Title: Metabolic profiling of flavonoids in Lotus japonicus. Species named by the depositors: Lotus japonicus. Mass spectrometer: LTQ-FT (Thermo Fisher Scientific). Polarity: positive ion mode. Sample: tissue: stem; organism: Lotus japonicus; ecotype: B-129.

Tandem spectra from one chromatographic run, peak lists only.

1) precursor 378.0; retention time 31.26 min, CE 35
mass/charge	Abundance
307.9	5
309.1	24
309.9	100
311.0	13

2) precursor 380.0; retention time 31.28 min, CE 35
mass/charge	Abundance
309.9	16
311.0	43
311.9	100
312.9	13

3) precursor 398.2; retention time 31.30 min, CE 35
mass/charge	Abundance
307.0	7
363.0	100
380.5	4

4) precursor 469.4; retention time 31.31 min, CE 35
mass/charge	Abundance
235.3	18
271.2	19
289.1	11
307.0	100
308.0	7
344.9	8
387.1	7
395.6	5
423.0	20
424.1	18
425.2	12
428.6	6
433.0	12
449.0	6
450.1	29
451.1	23
452.3	14
459.4	6

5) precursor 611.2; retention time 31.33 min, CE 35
mass/charge	Abundance
195.1	11
236.2	6
303.1	30
304.2	3
365.2	8
368.2	7
397.2	73
398.2	21
399.3	3
436.3	11
448.4	98
449.1	100
450.1	13
465.1	6
577.3	20
578.3	8
592.3	4

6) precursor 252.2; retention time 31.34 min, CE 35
mass/charge	Abundance
175.0	5
207.0	100
208.1	9
211.1	5

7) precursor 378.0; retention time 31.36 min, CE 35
mass/charge	Abundance
308.0	4
309.1	22
309.9	100
310.9	14

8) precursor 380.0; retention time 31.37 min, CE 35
mass/charge	Abundance
309.9	16
310.9	43
311.9	100
313.0	12

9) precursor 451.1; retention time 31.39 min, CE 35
mass/charge	Abundance
207.0	10
271.0	33
287.1	37
288.3	53
289.0	100
304.1	16
306.8	6
331.0	27
332.1	6
351.1	24
370.3	9
376.3	22
405.1	13
407.1	15
415.0	8
432.1	18
433.1	50
434.1	7

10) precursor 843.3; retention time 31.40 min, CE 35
mass/charge	Abundance
287.1	93
433.0	100
595.0	4

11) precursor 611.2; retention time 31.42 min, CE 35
mass/charge	Abundance
195.1	3
303.2	27
397.2	25
398.3	8
436.2	4
448.4	38
449.1	100
450.0	12
465.1	5
577.3	6

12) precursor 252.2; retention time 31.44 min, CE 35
mass/charge	Abundance
175.2	5
207.1	100
208.1	9
211.1	5

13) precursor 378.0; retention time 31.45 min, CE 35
mass/charge	Abundance
308.1	8
309.2	23
310.0	100
311.1	12

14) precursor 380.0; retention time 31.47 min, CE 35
mass/charge	Abundance
310.0	26
311.0	43
312.0	100
312.9	12

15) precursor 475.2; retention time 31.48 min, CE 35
mass/charge	Abundance
153.0	5
173.1	7
191.3	33
209.1	100
227.0	25
249.1	4
311.2	6
312.1	9
439.0	7
456.2	9
457.0	25
459.3	11

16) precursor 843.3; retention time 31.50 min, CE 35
mass/charge	Abundance
287.1	98
433.0	100
595.1	5

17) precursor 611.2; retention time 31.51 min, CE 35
mass/charge	Abundance
195.1	10
236.1	7
303.1	31
349.2	4
365.3	6
366.2	4
368.3	7
397.3	73
398.2	22
436.1	14
448.3	100
449.1	90
450.0	14
465.0	5
577.3	18
578.2	6
592.1	4

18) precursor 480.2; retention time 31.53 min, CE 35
mass/charge	Abundance
187.1	5
193.1	14
205.1	7
235.0	9
282.0	6
291.1	5
300.1	23
311.1	7
323.1	13
327.3	6
341.1	48
342.2	8
358.9	100
360.0	12
438.0	36
439.1	6
440.0	42
457.6	6

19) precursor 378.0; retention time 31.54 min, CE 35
mass/charge	Abundance
308.0	5
309.3	28
310.0	100
311.0	13

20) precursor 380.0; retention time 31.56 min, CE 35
mass/charge	Abundance
309.9	16
311.0	44
312.0	100
313.0	11

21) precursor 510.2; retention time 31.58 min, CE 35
mass/charge	Abundance
167.2	13
177.1	6
181.2	4
193.1	5
205.2	15
209.1	70
210.1	6
223.2	6
235.0	40
312.0	7
330.0	18
341.0	8
353.2	10
357.2	26
359.1	6
371.1	41
388.9	100
390.0	9

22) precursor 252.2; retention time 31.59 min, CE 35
mass/charge	Abundance
175.2	5
207.1	100
208.1	8
211.1	6
235.1	3

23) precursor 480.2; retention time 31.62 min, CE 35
mass/charge	Abundance
187.1	5
193.1	12
205.2	5
235.0	9
282.0	6
291.2	6
300.0	22
311.0	9
323.2	8
327.1	6
329.1	5
341.1	49
342.1	6
359.0	100
359.9	10
438.0	21
439.0	5
440.0	30

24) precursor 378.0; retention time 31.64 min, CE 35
mass/charge	Abundance
308.1	5
309.2	23
310.0	100
311.0	13

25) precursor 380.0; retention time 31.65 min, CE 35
mass/charge	Abundance
309.9	16
311.0	43
312.0	100
313.0	11

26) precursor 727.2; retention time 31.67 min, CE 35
mass/charge	Abundance
287.1	47
353.1	3
383.2	5
401.1	5
419.1	40
420.0	4
432.9	100
511.0	3
529.1	8
547.1	5
564.3	4
565.0	32
581.0	27
709.1	3

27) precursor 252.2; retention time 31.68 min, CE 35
mass/charge	Abundance
175.0	4
207.1	100
208.1	8
211.1	6

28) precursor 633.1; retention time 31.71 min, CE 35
mass/charge	Abundance
487.1	100
488.1	23
557.9	5

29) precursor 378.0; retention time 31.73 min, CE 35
mass/charge	Abundance
308.0	4
309.1	24
309.9	100
310.9	13

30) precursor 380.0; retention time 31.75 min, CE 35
mass/charge	Abundance
310.0	19
311.0	40
312.0	100
313.0	13

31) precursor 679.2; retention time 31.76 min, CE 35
mass/charge	Abundance
219.2	3
251.1	13
279.2	14
291.1	18
299.0	5
311.2	98
323.2	100
340.9	38
429.1	4
503.1	3
633.2	12
634.2	8
659.1	10
660.2	6
661.2	4
665.9	3

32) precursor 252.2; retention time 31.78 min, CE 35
mass/charge	Abundance
175.2	5
195.0	4
207.0	100
208.0	8
211.0	7

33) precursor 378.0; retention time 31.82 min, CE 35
mass/charge	Abundance
308.0	5
309.2	23
310.0	100
310.9	13

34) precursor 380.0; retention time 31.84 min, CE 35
mass/charge	Abundance
310.0	25
311.0	42
312.0	100
313.0	13

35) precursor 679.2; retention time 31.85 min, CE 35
mass/charge	Abundance
217.2	3
219.2	4
231.0	3
247.1	3
251.1	10
279.1	15
291.2	15
311.1	99
323.2	100
341.0	30
633.0	4

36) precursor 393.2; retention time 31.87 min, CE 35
mass/charge	Abundance
149.1	36
150.1	15
167.0	10
231.2	10
249.0	20
261.3	7
261.9	7
279.0	8
280.1	11
304.3	7
310.0	13
319.2	9
339.1	25
350.8	46
356.1	8
357.0	26
374.3	20
374.9	100

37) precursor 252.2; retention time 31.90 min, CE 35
mass/charge	Abundance
175.2	5
207.1	100
208.1	12
211.1	7

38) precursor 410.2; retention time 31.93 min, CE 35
mass/charge	Abundance
249.0	4
307.1	15
325.2	4
357.0	3
374.5	5
375.1	13
392.8	100

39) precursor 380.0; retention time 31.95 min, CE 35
mass/charge	Abundance
310.0	26
311.1	50
312.0	100
312.9	12

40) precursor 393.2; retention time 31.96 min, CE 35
mass/charge	Abundance
149.1	6
231.1	10
248.9	27
260.2	8
261.1	3
338.9	25
356.9	31
374.9	100

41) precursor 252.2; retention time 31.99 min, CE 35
mass/charge	Abundance
175.1	6
205.1	3
207.1	100
208.2	9
211.0	8

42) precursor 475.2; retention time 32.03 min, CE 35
mass/charge	Abundance
188.2	5
191.1	5
209.2	17
227.0	13
313.1	100
314.1	19
456.9	4

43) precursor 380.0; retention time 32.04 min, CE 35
mass/charge	Abundance
309.9	19
310.9	42
311.9	100
312.9	12

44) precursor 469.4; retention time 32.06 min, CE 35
mass/charge	Abundance
235.2	72
289.0	26
305.1	24
306.1	53
307.1	77
391.0	20
394.8	50
395.9	22
396.6	85
424.0	21
424.9	24
426.9	25
433.0	18
449.2	20
450.2	50
451.0	77
452.1	100
453.1	24

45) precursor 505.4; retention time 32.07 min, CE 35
mass/charge	Abundance
257.0	10
271.2	40
342.2	17
343.1	13
357.2	17
363.2	17
384.3	9
423.7	9
441.0	9
444.9	9
457.9	11
459.2	86
460.2	19
461.3	13
469.2	11
486.0	100
487.1	71
488.3	32

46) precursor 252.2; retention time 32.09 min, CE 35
mass/charge	Abundance
175.1	5
205.1	4
207.0	100
208.1	9
211.0	7

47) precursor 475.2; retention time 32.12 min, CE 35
mass/charge	Abundance
173.2	5
188.1	5
191.3	11
209.1	34
227.1	21
313.1	100
314.2	20
327.2	4
439.0	5
456.2	4
457.0	7
459.3	5

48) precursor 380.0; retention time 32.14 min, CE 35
mass/charge	Abundance
310.0	19
311.0	45
312.0	100
313.0	12

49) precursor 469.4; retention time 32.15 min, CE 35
mass/charge	Abundance
235.2	38
271.1	22
289.2	19
306.1	35
307.1	97
335.0	17
352.8	22
394.7	100
396.4	41
397.2	17
423.0	14
424.0	29
448.2	30
448.9	14
450.1	57
451.1	40
452.1	37
453.0	19

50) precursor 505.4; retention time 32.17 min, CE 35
mass/charge	Abundance
271.2	53
324.1	6
342.2	12
343.3	8
345.1	7
363.2	26
385.2	6
415.2	7
443.4	8
458.2	14
459.2	62
460.1	13
461.3	6
468.5	7
486.0	100
487.1	50
488.1	15
495.3	9

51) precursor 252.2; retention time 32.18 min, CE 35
mass/charge	Abundance
175.1	5
195.0	3
207.0	100
208.0	11
211.0	6

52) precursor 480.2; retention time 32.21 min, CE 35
mass/charge	Abundance
187.1	5
193.1	14
205.1	6
235.0	11
282.1	5
291.2	7
300.0	18
311.1	10
323.2	11
327.1	7
341.1	56
342.2	10
358.9	100
360.0	14
437.9	32
439.2	9
440.1	35
457.6	5

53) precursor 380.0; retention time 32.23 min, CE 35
mass/charge	Abundance
310.0	30
311.1	53
312.0	100
313.0	15
362.8	11

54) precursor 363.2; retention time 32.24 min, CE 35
mass/charge	Abundance
331.1	6
345.1	100

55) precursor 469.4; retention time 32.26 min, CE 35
mass/charge	Abundance
235.3	7
271.2	16
289.0	12
293.1	7
307.1	100
335.0	7
352.9	10
394.8	67
395.7	11
424.2	10
427.0	6
427.9	5
433.0	6
448.0	15
450.1	8
451.0	20
452.1	10
453.0	5

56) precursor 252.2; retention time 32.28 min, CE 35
mass/charge	Abundance
175.2	4
207.1	100
208.2	8
210.9	8
235.1	3

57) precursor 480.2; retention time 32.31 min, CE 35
mass/charge	Abundance
187.1	5
193.1	10
205.2	6
235.0	11
282.0	5
291.1	6
300.0	19
311.2	6
323.1	9
327.2	7
329.1	6
341.1	49
342.1	9
359.0	100
360.1	11
438.0	20
439.0	6
440.0	33

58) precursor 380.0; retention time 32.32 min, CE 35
mass/charge	Abundance
310.0	24
311.0	39
311.9	100
312.9	12
363.0	4

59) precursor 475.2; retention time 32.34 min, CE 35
mass/charge	Abundance
173.2	12
191.1	37
209.1	100
227.1	65
249.0	4
285.2	7
313.2	6
327.3	12
413.2	3
435.0	4
438.9	11
456.1	9
457.1	21
458.2	4
459.3	11

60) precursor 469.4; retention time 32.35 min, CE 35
mass/charge	Abundance
235.3	6
271.2	5
289.3	3
307.0	27
394.8	100
395.8	9
424.2	4
426.9	9
450.1	16
451.1	9
452.2	5
458.9	4
459.9	3

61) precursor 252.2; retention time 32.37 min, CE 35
mass/charge	Abundance
175.0	5
207.1	100
208.2	8
211.0	8

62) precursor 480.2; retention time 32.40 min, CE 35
mass/charge	Abundance
175.1	6
187.1	6
193.1	15
205.2	9
235.1	12
282.1	7
291.1	9
300.0	37
311.1	16
323.2	17
327.1	8
341.1	64
342.1	9
358.9	100
360.0	15
438.0	22
439.3	7
440.0	31

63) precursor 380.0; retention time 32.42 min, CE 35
mass/charge	Abundance
310.0	25
311.0	42
312.0	100
313.0	13

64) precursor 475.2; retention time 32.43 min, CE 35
mass/charge	Abundance
173.1	10
191.1	29
209.1	100
227.1	41
249.0	5
313.2	3
327.1	19
328.3	4
421.0	4
433.0	3
434.9	5
439.1	8
456.1	7
457.0	22
458.6	3
459.3	9

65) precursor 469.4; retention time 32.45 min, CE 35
mass/charge	Abundance
235.2	6
307.2	10
323.1	5
341.0	7
358.0	4
380.1	8
394.6	100
395.2	45
396.5	7
404.1	6
419.1	6
424.2	4
425.3	5
426.9	14
450.2	14
451.1	6
452.2	9
455.2	6

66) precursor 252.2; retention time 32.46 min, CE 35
mass/charge	Abundance
175.0	7
207.0	100
208.2	10
211.0	8

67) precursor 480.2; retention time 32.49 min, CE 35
mass/charge	Abundance
193.1	12
205.0	11
235.2	14
291.2	7
300.2	35
311.1	13
323.2	17
327.1	8
341.2	62
342.2	11
358.3	9
359.0	79
360.0	15
437.9	72
439.1	14
440.0	100
456.9	10
457.6	11

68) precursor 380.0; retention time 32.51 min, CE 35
mass/charge	Abundance
310.0	13
311.0	44
312.0	100
313.0	10

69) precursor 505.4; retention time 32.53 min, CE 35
mass/charge	Abundance
271.2	24
329.1	8
338.2	10
342.3	6
343.2	4
359.2	11
391.2	5
403.2	100
443.0	3
457.7	4
459.2	36
460.3	24
461.3	11
462.3	13
486.2	18
487.3	49
488.3	18
495.0	9

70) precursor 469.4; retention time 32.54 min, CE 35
mass/charge	Abundance
235.3	9
271.1	3
307.1	23
379.9	4
394.6	100
395.3	50
396.4	7
426.9	7
428.0	3
433.0	4
434.1	5
449.0	3
450.2	17
451.1	8
452.1	16

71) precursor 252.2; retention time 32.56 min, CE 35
mass/charge	Abundance
175.1	4
207.1	100
208.1	10
210.9	6
235.1	3

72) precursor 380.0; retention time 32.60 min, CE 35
mass/charge	Abundance
310.1	20
311.0	41
312.0	100
313.0	13

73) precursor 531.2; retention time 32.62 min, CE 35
mass/charge	Abundance
215.2	12
245.1	25
313.2	10
333.5	14
337.1	13
355.2	21
370.2	11
444.2	10
445.2	10
482.9	12
485.2	13
486.0	24
487.1	19
498.1	29
499.2	13
512.2	40
513.0	100
514.3	13

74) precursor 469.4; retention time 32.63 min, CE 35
mass/charge	Abundance
235.3	14
271.3	7
289.3	9
307.1	40
388.4	5
394.7	100
395.8	18
396.9	7
422.9	6
424.0	4
425.3	7
427.1	5
434.1	6
448.0	16
449.0	5
450.3	19
451.2	12
452.2	14
